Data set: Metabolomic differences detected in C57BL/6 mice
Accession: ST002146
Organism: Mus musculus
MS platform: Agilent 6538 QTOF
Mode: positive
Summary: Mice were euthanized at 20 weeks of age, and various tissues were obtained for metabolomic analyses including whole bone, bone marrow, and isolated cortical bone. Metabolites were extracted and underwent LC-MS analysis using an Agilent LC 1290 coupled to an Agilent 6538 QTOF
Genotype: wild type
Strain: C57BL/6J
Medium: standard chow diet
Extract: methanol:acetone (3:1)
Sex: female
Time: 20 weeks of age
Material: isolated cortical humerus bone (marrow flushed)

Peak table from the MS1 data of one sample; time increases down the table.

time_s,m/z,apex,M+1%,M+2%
531,234.081,2.3e3,-,-
531,386.757,1.7e3,-,-
531,262.918,1.6e3,-,-
531,371.259,1.4e3,-,-
534,111.943,5.6e3,-,-
534,115.975,4.7e3,-,-
534,141.953,4.7e3,-,-
534,128.956,2.0e3,-,-
536,175.915,4.3e3,-,-
536,217.097,3.8e3,-,-
536,178.889,1.6e3,-,-
537,571.976,1.0e4,72,-
537,289.119,1.5e3,-,-
538,570.322,3.0e3,89,-
540,703.569,1.5e3,-,-
540,292.875,1.5e3,-,-
541,193.923,3.4e3,-,-
541,138.965,1.7e3,-,-
542,158.946,1.9e3,-,-
542,230.092,1.5e3,-,-
544,114.955,4.8e3,-,-
545,586.649,7.3e3,89,-
545,584.999,2.9e3,-,-
545,245.095,1.6e3,-,-
546,179.904,1.9e3,-,-
546,282.897,1.7e3,-,-
546,194.879,1.5e3,-,-
548,198.121,1.4e3,-,-
549,246.857,1.6e3,-,-
549,437.190,1.4e3,-,-
549,148.906,1.4e3,-,-
550,116.970,1.6e3,-,-
552,204.889,3.0e3,-,-
552,116.069,2.1e3,-,-
552,140.919,2.0e3,-,-
552,266.880,1.7e3,-,-
553,427.321,1.4e3,-,-
555,184.070,8.5e3,-,-
555,111.510,6.5e3,-,-
555,221.015,5.9e3,-,-
555,135.919,5.1e3,-,-
555,120.968,4.5e3,-,-
555,342.058,3.2e3,-,-
555,296.062,2.5e3,-,-
556,111.513,6.2e3,-,-
556,601.662,5.7e3,64,-
556,599.676,3.5e3,-,-
556,128.960,3.0e3,-,-
556,215.119,2.9e3,-,-
556,456.740,2.6e3,-,-
556,386.757,1.4e3,-,-
557,115.956,4.3e3,-,-
557,212.140,2.8e3,-,-
559,132.899,1.4e3,-,-
560,161.981,2.0e3,-,-
561,126.965,5.0e3,-,-
561,139.104,2.4e3,-,-
564,323.221,1.5e3,-,-
565,616.001,4.2e3,96,-
565,426.315,1.5e3,-,-
565,467.746,1.4e3,-,-
567,285.271,1.9e3,-,-
567,194.879,1.5e3,-,-
568,111.940,4.9e3,-,-
568,161.977,2.1e3,-,-
568,197.891,1.6e3,-,-
570,144.923,2.0e3,-,-
570,104.954,1.4e3,-,-
571,107.947,5.6e3,-,-
572,123.962,4.9e3,-,-
574,630.675,2.7e3,-,-
574,295.147,1.9e3,-,-
575,108.957,5.4e3,-,-
575,141.957,4.2e3,-,-
575,629.357,1.6e3,-,-
576,114.955,4.5e3,-,-
576,139.104,3.0e3,-,-
578,174.874,5.3e3,-,-
579,115.956,4.5e3,-,-
579,282.902,1.6e3,-,-
579,437.183,1.5e3,-,-
582,177.950,1.5e3,-,-
583,161.981,1.9e3,-,-
583,643.703,1.6e3,-,-
585,193.923,2.6e3,-,-
589,248.893,2.8e3,-,-
589,126.089,1.4e3,-,-
593,120.964,4.6e3,-,-
593,128.960,2.7e3,-,-
593,305.154,1.9e3,-,-
595,166.128,2.1e3,-,-
595,226.948,1.9e3,-,-
595,186.898,1.4e3,-,-
597,217.097,4.2e3,-,-
597,116.069,1.5e3,-,-
598,107.070,1.4e3,-,-
600,214.136,2.9e3,-,-
601,285.276,1.8e3,-,-
601,104.954,1.7e3,-,-
601,512.027,1.5e3,-,-
